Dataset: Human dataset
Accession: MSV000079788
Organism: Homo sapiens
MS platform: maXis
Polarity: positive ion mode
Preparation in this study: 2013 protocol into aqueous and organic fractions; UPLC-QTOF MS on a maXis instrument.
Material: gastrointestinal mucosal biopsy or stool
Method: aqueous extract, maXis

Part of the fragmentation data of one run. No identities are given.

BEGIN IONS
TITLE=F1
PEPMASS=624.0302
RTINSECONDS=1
622.0278 100
558.0129 4
540.0042 12
477.9877 4
END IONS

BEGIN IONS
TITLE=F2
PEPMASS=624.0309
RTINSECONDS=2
622.0279 100
558.0156 5
540.0043 11
477.9868 5
393.9685 3
END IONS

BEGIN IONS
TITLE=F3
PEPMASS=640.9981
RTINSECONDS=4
640.9987 31
631.0009 35
624.9861 30
622.0255 40
602.0207 100
547.0070 30
542.0054 30
519.9844 28
501.0095 30
498.0337 40
485.4649 35
479.7114 30
476.7910 29
444.0172 27
429.0237 28
426.8211 31
388.9761 27
376.8493 27
353.4149 32
343.1752 31
342.2430 36
320.0209 36
308.9845 29
306.9312 30
289.9419 30
270.9179 28
243.9854 30
164.9668 30
END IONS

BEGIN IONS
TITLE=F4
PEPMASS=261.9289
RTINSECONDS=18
260.1259 13
215.1399 8
214.8504 8
199.0987 9
197.1517 6
182.1169 7
179.1026 9
167.0912 7
164.8171 6
153.1061 7
151.0787 7
146.0915 17
144.1206 6
144.0482 33
142.0860 6
133.1050 7
132.1028 100
131.1313 6
126.0916 7
122.0724 20
120.0837 7
118.9093 10
118.0884 14
114.1041 6
112.1167 7
104.1097 6
98.0990 6
94.0630 6
END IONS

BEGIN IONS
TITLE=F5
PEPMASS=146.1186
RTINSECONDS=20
146.1175 100
144.1054 40
144.0702 52
131.0627 45
128.1103 46
126.0356 39
121.0783 23
113.1133 43
113.0358 46
112.1165 60
107.0583 40
102.0627 42
101.0606 54
100.1136 41
98.1245 36
98.0988 47
76.9651 50
END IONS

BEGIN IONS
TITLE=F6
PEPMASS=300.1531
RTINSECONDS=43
300.1531 100
298.1246 43
282.1421 38
205.1009 31
196.1079 45
195.0772 34
192.1040 30
184.1021 30
183.1087 33
183.0906 33
182.0896 52
179.0810 36
178.0863 39
176.0744 33
154.0940 32
152.0458 33
146.0613 32
138.0922 40
138.0573 34
136.0775 44
136.0400 31
126.0899 55
116.0695 31
112.0771 33
111.0553 33
110.0720 30
109.0741 36
101.0610 45
END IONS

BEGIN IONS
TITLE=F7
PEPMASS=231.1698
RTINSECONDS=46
216.0935 22
216.0676 5
215.0939 100
214.0858 5
201.0751 5
200.0712 37
185.1349 4
185.0739 5
184.1329 23
175.0991 5
172.0731 16
169.0885 4
168.0633 4
166.1217 9
160.0721 4
156.0854 4
154.0648 6
144.0830 6
142.0860 6
133.0779 4
130.0639 4
128.0604 5
126.0889 4
120.0793 4
119.0869 5
116.0706 11
114.0662 6
110.0582 4
END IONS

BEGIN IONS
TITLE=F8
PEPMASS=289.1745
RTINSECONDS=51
289.1739 100
275.1162 12
272.1183 7
271.1078 11
242.1191 8
230.1187 8
230.0780 9
226.1057 7
225.1020 9
200.1008 10
197.0929 6
196.1085 8
189.1235 20
188.0703 12
186.1016 14
178.0980 17
152.0701 8
144.1014 7
138.0871 7
136.0794 7
128.0742 7
126.0926 9
118.0872 9
110.0714 9
107.0509 7
101.0613 14
100.0770 10
98.0980 8
END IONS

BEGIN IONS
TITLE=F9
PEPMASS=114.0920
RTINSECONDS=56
114.0920 100
96.0943 11
49.0073 8
END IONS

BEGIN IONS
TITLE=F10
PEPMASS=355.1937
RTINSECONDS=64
355.1951 100
353.1803 40
337.1801 12
309.1735 4
296.1461 5
295.1758 4
255.1369 9
253.1281 5
249.0350 4
240.1233 8
239.1469 4
237.1285 7
236.1270 9
222.1218 6
218.1154 5
214.1256 5
214.0972 5
211.0840 6
210.1123 4
208.1308 6
207.1463 4
207.1105 8
191.1139 6
181.0974 4
168.0702 5
167.0812 5
136.0787 4
133.0802 4
END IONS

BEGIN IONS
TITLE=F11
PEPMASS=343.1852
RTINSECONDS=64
343.1840 100
341.2054 11
341.1734 36
341.1239 6
328.1211 6
299.1447 6
285.1357 25
284.1255 10
246.1094 10
243.1316 11
241.1167 18
232.1711 6
231.1705 18
229.1562 9
224.1040 7
223.1059 15
210.1132 10
186.0905 6
184.0772 6
183.1119 9
168.0780 6
163.0867 6
138.0943 6
130.0870 6
125.0678 8
116.0716 13
110.0720 8
101.0615 11
END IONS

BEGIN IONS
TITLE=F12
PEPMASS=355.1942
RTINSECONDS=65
355.1945 100
353.1797 31
338.1933 5
337.1817 11
337.1395 4
296.1435 4
295.1744 5
269.1630 5
255.1373 5
253.1285 6
252.1362 5
240.1242 9
238.1327 5
237.1279 4
236.1274 11
227.1379 5
218.1151 6
211.0833 7
208.1336 4
208.0986 5
207.1489 4
196.1035 4
194.0841 5
178.0924 4
150.0567 6
148.0752 4
136.0755 7
116.0721 4
END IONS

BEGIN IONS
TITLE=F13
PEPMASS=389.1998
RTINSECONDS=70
389.1977 100
387.1862 29
387.1507 15
352.1107 13
300.1730 14
299.1709 30
295.1191 13
243.1318 19
241.0763 20
231.0936 24
230.1190 13
222.1133 13
198.1106 32
195.0728 13
194.0747 13
188.0894 24
186.0783 12
180.0703 13
170.0802 13
167.0834 14
164.0819 13
149.0265 13
143.1190 13
132.1016 13
129.0647 13
126.0555 13
124.0798 12
102.0569 15
END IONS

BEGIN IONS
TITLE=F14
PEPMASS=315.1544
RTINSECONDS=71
315.1542 100
313.1751 85
313.1126 40
271.1618 71
269.1545 50
269.0899 58
267.1674 44
260.0908 70
254.1044 63
228.1013 36
227.0830 35
217.0959 56
215.1364 45
208.0970 66
200.0841 36
192.1034 47
180.1021 58
180.0787 43
174.0895 59
162.0919 93
152.0650 38
144.1009 59
129.1003 43
126.0926 54
121.0696 43
114.0662 40
112.0776 41
101.0610 41
END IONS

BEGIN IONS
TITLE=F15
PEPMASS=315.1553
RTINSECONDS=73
315.1540 65
313.1781 76
299.2358 36
271.1611 100
269.1743 35
267.1692 47
254.1027 36
253.1529 35
250.1060 49
218.0821 41
215.1406 66
215.0826 37
208.0925 99
192.1018 70
184.0033 36
181.0975 34
180.1042 49
173.1253 42
172.0795 39
171.1172 34
160.9917 38
155.0833 63
150.0942 50
144.1033 45
143.0721 43
136.0759 52
110.0590 38
101.0599 68
END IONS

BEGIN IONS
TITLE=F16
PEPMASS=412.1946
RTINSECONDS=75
410.1863 100
377.2050 49
376.1716 47
351.1360 43
335.1727 43
335.1363 44
311.1192 44
286.1415 54
280.1443 43
270.1193 75
263.1360 46
252.1189 52
249.1171 58
234.1126 76
234.0757 97
231.1062 66
230.0642 51
221.0857 45
218.0777 44
208.1015 45
198.1128 50
190.0793 55
185.0964 43
176.0800 52
161.1031 53
153.0623 43
136.0733 63
120.0800 67
END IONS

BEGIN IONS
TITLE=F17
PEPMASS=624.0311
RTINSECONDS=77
622.0285 100
558.0156 4
540.0034 12
477.9883 4
END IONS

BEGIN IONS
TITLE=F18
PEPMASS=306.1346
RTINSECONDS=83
306.1314 92
304.1581 29
304.1191 24
288.1191 22
275.1089 25
274.1378 24
263.1387 23
262.1587 25
261.1239 24
259.1120 22
242.0846 22
230.1220 21
208.0928 23
207.1121 31
206.0803 48
200.0810 29
189.0742 29
188.1031 24
188.0694 100
177.0777 22
176.0671 27
173.0560 20
163.1244 29
160.0741 38
138.0904 24
130.0635 23
113.0679 23
110.0705 26
END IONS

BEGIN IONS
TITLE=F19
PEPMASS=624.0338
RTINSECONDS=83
622.0280 100
558.0157 4
540.0038 11
477.9872 4
END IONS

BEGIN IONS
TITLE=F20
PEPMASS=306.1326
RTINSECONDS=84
306.1313 81
304.1607 16
304.1209 20
289.1531 11
275.1129 12
263.1382 14
261.1241 12
259.1207 9
258.1165 11
249.0915 9
244.0940 11
230.1116 9
220.0947 9
217.0928 12
207.1122 11
207.0813 12
206.0807 26
199.0806 13
191.1203 9
189.0698 27
188.0691 100
172.0804 9
161.1061 9
160.0769 13
147.1089 9
130.0616 11
122.0242 27
101.0610 10
END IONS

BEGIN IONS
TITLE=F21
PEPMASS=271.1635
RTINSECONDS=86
271.1630 100
269.1471 14
255.1091 8
227.1177 16
213.1376 7
202.0668 7
186.0895 15
181.1055 7
180.1010 8
174.0851 7
171.1121 17
169.0576 6
168.1044 8
166.0727 9
164.9983 11
161.0312 7
154.0896 13
152.0705 8
138.0886 15
136.0765 16
128.0777 7
120.0679 7
119.0879 7
110.0688 13
108.0796 10
101.0596 7
94.0645 7
93.0574 15
END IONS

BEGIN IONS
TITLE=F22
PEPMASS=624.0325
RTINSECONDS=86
622.0283 100
558.0150 4
540.0043 12
477.9873 4
475.9917 3
END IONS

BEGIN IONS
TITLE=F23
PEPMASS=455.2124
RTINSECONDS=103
455.2122 26
453.1918 17
318.0943 14
298.1769 12
294.1440 22
293.0950 13
269.1184 13
265.1238 17
264.0167 13
250.0986 13
248.1406 18
247.0836 15
246.0110 18
245.1147 12
224.0763 31
223.0703 100
214.1241 12
196.0672 12
195.0750 61
180.0658 14
178.0829 18
173.0928 13
167.0773 17
162.0547 30
152.0700 13
144.0826 27
129.1054 31
120.0805 12
END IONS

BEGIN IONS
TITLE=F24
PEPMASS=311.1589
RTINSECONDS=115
309.1737 48
309.1424 61
294.1689 47
293.1491 100
254.1111 48
251.0891 49
248.1414 48
236.0897 52
223.1437 48
220.1210 62
217.0876 42
212.1259 52
208.0950 51
196.0959 53
194.1140 52
193.1304 55
191.1156 44
183.0907 47
180.1055 56
178.1250 41
162.0887 66
150.0914 53
148.0403 42
147.0441 58
132.0834 40
120.0793 55
119.0518 47
110.0608 43
END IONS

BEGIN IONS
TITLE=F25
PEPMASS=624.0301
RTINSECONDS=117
622.0283 100
558.0120 4
540.0042 12
477.9878 4
END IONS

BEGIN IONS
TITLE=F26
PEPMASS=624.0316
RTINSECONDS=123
622.0289 100
558.0128 4
540.0041 10
477.9861 4
END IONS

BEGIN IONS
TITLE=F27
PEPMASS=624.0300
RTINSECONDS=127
622.0284 100
558.0151 4
540.0053 11
477.9873 4
475.9914 3
END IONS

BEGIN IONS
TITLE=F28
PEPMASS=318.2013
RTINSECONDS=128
316.1517 20
270.1056 9
258.1120 9
256.1094 11
238.0876 9
230.0741 8
225.1321 8
220.0753 11
205.1037 9
203.1090 10
203.0786 12
194.1192 12
187.1059 15
185.0764 12
183.0904 9
182.0588 10
175.0869 12
167.0759 8
160.1133 15
159.1122 100
157.0746 9
156.0811 9
154.0640 8
144.0787 9
123.0425 10
119.0490 10
114.0939 13
112.0766 8
END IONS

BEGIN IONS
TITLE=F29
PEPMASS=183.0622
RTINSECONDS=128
180.0989 18
178.0961 17
175.0996 18
163.0363 20
158.0588 17
156.0834 19
153.0238 19
150.0521 19
138.0724 20
136.0768 21
136.0410 17
135.0454 35
133.0150 18
130.9960 17
126.9661 30
125.0215 17
124.0742 19
122.0849 16
116.9742 16
113.9633 32
111.0438 17
107.0578 16
100.9327 18
99.9719 16
98.9973 18
98.9616 25
97.9696 100
94.0637 16
END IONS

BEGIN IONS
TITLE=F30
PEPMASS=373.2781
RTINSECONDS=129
371.1892 100
327.1267 33
261.1353 29
242.1839 32
242.0847 34
234.0786 31
217.0700 36
214.1932 52
212.1317 36
208.0970 38
199.1771 41
199.0729 37
195.0707 57
190.0865 48
189.1022 36
175.1181 30
173.0907 32
168.0794 29
167.0794 39
148.0585 38
142.0849 40
136.0747 30
130.0508 55
129.1024 85
120.0801 33
108.0412 32
103.0537 36
102.0520 32
END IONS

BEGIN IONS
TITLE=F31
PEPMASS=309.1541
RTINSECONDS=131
307.1621 43
290.1171 24
275.0889 85
275.0491 22
263.0820 21
260.0669 20
259.1008 22
231.0651 34
225.0736 59
213.0487 23
209.1217 21
203.0669 21
202.0555 21
192.0983 22
182.0543 27
181.0484 100
177.0640 22
175.1182 23
173.0509 25
167.0438 21
161.0583 20
153.0491 22
151.0400 31
146.0913 25
146.0272 59
129.0249 28
123.0440 22
108.0490 20
END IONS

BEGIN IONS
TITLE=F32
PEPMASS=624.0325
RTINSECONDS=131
622.0284 100
558.0157 4
540.0046 11
477.9879 5
475.9932 3
END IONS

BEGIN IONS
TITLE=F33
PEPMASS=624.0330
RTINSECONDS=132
622.0289 100
558.0145 5
540.0042 14
477.9871 5
455.9842 4
END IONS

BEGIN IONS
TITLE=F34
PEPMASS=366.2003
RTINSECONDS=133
366.1980 100
364.1749 59
350.1611 30
347.1150 31
321.1357 34
318.1748 31
285.1216 29
264.1131 29
263.0956 35
253.1255 32
247.1190 29
229.1026 34
208.0963 28
180.1337 35
176.1063 45
162.0915 39
158.1151 40
152.0709 32
149.0913 28
146.0910 28
136.0775 33
130.1039 30
130.0502 30
129.0997 44
126.0528 30
121.0797 28
120.0793 71
115.0877 27
END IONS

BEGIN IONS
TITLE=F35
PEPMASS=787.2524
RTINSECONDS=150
787.2488 67
784.3135 7
659.2211 6
658.2302 31
657.2228 100
644.2854 7
640.2146 9
639.2113 9
579.2648 6
578.2569 11
577.2602 27
572.8737 5
556.2294 6
537.2853 5
502.1552 6
494.1614 6
450.1105 6
446.2321 6
445.2228 8
418.1617 6
398.1775 6
381.1967 8
366.1056 6
332.1049 6
287.1395 6
215.1355 7
209.0905 6
156.0735 6
END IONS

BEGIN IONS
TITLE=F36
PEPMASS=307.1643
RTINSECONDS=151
307.1684 82
305.1503 65
300.1217 25
275.0903 100
260.0681 37
246.1158 26
225.0745 65
220.1349 31
217.0979 25
212.1267 34
209.1301 38
207.1156 32
203.0906 28
202.0820 29
194.0770 30
181.0514 34
180.1009 46
176.0732 31
175.1170 26
173.0499 54
172.0770 32
160.0566 31
153.0460 29
134.0601 39
129.1016 38
129.0278 28
120.0810 36
110.0616 26
END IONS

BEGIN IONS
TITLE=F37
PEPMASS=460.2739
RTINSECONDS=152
458.1796 11
300.1891 25
297.1943 8
297.1062 8
274.1732 9
251.0941 8
250.1058 8
239.0885 8
231.1113 17
228.1759 8
214.0869 9
201.1204 9
199.0781 10
188.1091 8
187.1431 10
187.1066 73
185.1633 11
185.1256 25
184.1100 9
173.0546 8
161.0911 19
160.1143 8
159.1131 100
158.0956 11
157.1329 26
129.1039 11
120.0781 12
114.0896 8
END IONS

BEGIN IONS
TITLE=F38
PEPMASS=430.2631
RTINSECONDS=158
428.2106 14
412.1858 9
369.2113 9
313.2195 9
299.1527 10
283.1052 13
260.1590 9
244.0915 12
242.0913 10
228.1330 43
225.0919 9
219.1134 10
215.1352 11
192.0974 9
183.0735 11
172.1169 10
171.1122 66
165.0563 10
164.0835 9
157.1362 9
144.1189 12
143.1173 100
141.1010 10
136.0767 16
129.1023 11
128.0696 11
123.0424 8
110.0730 10
END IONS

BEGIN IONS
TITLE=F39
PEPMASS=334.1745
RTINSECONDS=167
334.1739 75
332.1527 7
316.1630 9
290.1476 30
261.1455 7
248.1379 11
217.1072 4
201.1036 6
200.1017 36
199.0950 100
184.0971 4
182.0920 18
181.0842 21
180.1024 6
178.1238 6
176.1037 4
162.0596 4
161.0967 14
160.1134 5
146.0911 10
144.0834 9
137.0943 8
136.0730 4
129.1013 5
114.0663 11
113.0584 15
112.0608 7
110.0710 5
END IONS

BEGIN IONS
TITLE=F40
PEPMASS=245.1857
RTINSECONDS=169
228.0965 14
227.0824 23
216.0808 15
215.0832 37
214.1222 17
209.0674 16
202.0813 14
198.0610 13
197.0722 29
185.1036 18
184.0743 22
166.0654 15
158.0934 15
148.1130 100
147.0929 17
146.0838 17
142.0683 20
137.0558 14
133.1036 15
132.0966 16
130.0856 15
130.0645 14
121.0613 14
119.0760 14
118.0639 22
110.0675 14
108.0818 17
105.0724 14
END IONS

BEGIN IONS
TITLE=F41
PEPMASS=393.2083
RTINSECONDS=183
393.2076 100
391.2408 6
391.1867 13
293.1519 8
291.1345 5
283.0825 5
264.1108 6
263.0987 5
261.1374 6
252.1291 8
249.1569 6
236.1096 6
213.1587 5
201.1280 6
185.1663 7
184.0971 6
179.1197 8
179.0903 6
177.1045 6
173.0847 5
165.0527 10
152.0712 7
146.0619 6
136.0767 12
131.0856 6
129.1028 7
120.0813 12
110.0712 6
END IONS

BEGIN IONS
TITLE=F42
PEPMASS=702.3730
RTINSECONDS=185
702.3743 100
700.4012 17
700.2954 21
699.4278 17
699.2743 20
483.2159 18
481.1800 18
459.2024 19
458.1971 34
408.1419 18
369.1790 25
358.1664 19
284.1119 17
277.1124 20
275.1003 20
269.1263 19
267.1049 18
263.1006 18
229.1193 20
215.1364 18
203.1049 18
181.1048 25
180.1022 26
163.0361 17
162.0390 21
155.0791 18
130.0871 33
129.1049 18
END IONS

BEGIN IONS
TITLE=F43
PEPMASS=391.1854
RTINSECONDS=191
391.1862 100
292.1354 2
291.1324 16
274.1274 9
273.1230 57
245.1270 8
227.1182 2
173.0709 7
166.0875 2
136.0750 2
120.0802 3
END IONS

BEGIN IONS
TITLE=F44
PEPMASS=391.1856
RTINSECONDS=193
391.1861 100
292.1357 3
291.1340 14
275.1317 2
274.1252 9
273.1227 53
246.1308 2
245.1285 7
227.1198 2
187.0842 2
173.0724 5
101.0602 2
END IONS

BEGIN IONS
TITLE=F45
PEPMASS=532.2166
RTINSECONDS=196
532.2216 10
475.1489 7
474.1456 24
473.1435 100
342.1060 6
325.1069 8
297.1124 5
293.0788 4
275.0907 10
265.0854 7
231.0633 6
201.1225 3
136.0748 3
129.1028 3
END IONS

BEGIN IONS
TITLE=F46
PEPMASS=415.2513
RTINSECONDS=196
413.2058 50
413.1985 55
413.1826 41
297.1794 44
295.1599 37
291.1422 46
290.1371 100
232.0958 32
229.1554 45
227.1319 34
217.1119 40
215.1388 55
212.1179 33
207.1101 34
186.1212 35
183.1111 32
180.1001 49
176.0753 35
173.1323 33
165.0523 34
157.1341 31
152.1053 36
136.0736 34
133.0863 37
133.0592 40
129.1024 59
120.0817 42
110.0677 39
END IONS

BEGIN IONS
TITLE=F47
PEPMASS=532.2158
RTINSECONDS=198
532.2225 11
530.2003 4
513.1967 4
475.1532 8
474.1459 27
473.1423 100
357.1339 4
342.1093 15
325.1058 12
319.0854 6
303.1321 4
297.1115 11
293.0764 6
291.1399 4
275.0900 18
265.0866 5
231.0634 9
226.1182 4
215.1380 5
201.1207 8
197.1275 6
187.1127 5
181.0957 5
173.1270 4
173.0932 4
157.1328 5
156.0768 4
129.1040 5
END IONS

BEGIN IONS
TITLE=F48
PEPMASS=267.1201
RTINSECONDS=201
267.1188 100
250.1199 22
224.1279 22
221.1257 29
210.1365 23
209.1293 21
202.0966 21
194.0360 20
177.0532 21
175.1227 28
175.0771 21
170.0972 22
168.0681 20
164.1057 26
160.0603 23
159.0845 26
154.0604 26
148.0795 36
147.0841 34
146.0569 21
136.0779 32
135.0947 23
134.0594 23
132.0817 24
122.0633 21
120.0808 29
107.0743 20
93.0691 25
END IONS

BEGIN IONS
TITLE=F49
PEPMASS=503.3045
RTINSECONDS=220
501.2256 63
483.1855 57
387.2004 46
370.1690 47
369.1396 46
367.0784 45
362.1327 47
350.1407 45
347.1559 61
264.1403 60
259.0928 45
251.1229 44
226.0401 47
214.1091 75
201.1205 89
185.1263 45
182.0834 52
181.1085 45
180.1012 79
167.0805 44
164.0711 55
157.1348 53
143.1172 45
136.0751 100
133.0866 55
129.1035 61
110.0715 63
102.0536 52
END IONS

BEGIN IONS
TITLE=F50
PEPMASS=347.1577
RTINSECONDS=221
347.1580 100
345.1468 35
301.1151 19
299.1375 23
285.0760 26
270.0503 22
267.1116 20
267.0644 36
249.1197 36
247.1439 28
235.1094 21
230.1254 19
222.0729 24
217.1010 29
211.0965 26
204.0637 33
191.1167 24
187.1471 21
186.1649 27
186.0955 19
185.1695 24
166.0833 26
164.1133 19
162.0598 18
148.0715 20
147.0923 28
142.1222 24
120.0805 94
END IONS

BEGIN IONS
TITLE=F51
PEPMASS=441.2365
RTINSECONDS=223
441.2347 6
439.2517 5
439.2180 6
439.1847 5
423.1789 4
396.2137 4
339.1909 4
318.1622 5
317.1563 24
316.1535 100
308.1538 5
306.1797 6
299.1327 5
263.1115 4
248.0845 4
245.1238 5
244.1316 9
243.1239 27
239.1014 4
229.1210 5
206.1154 5
194.1189 5
180.1004 7
178.0871 4
148.1111 6
136.0768 7
130.0644 5
120.0799 4
END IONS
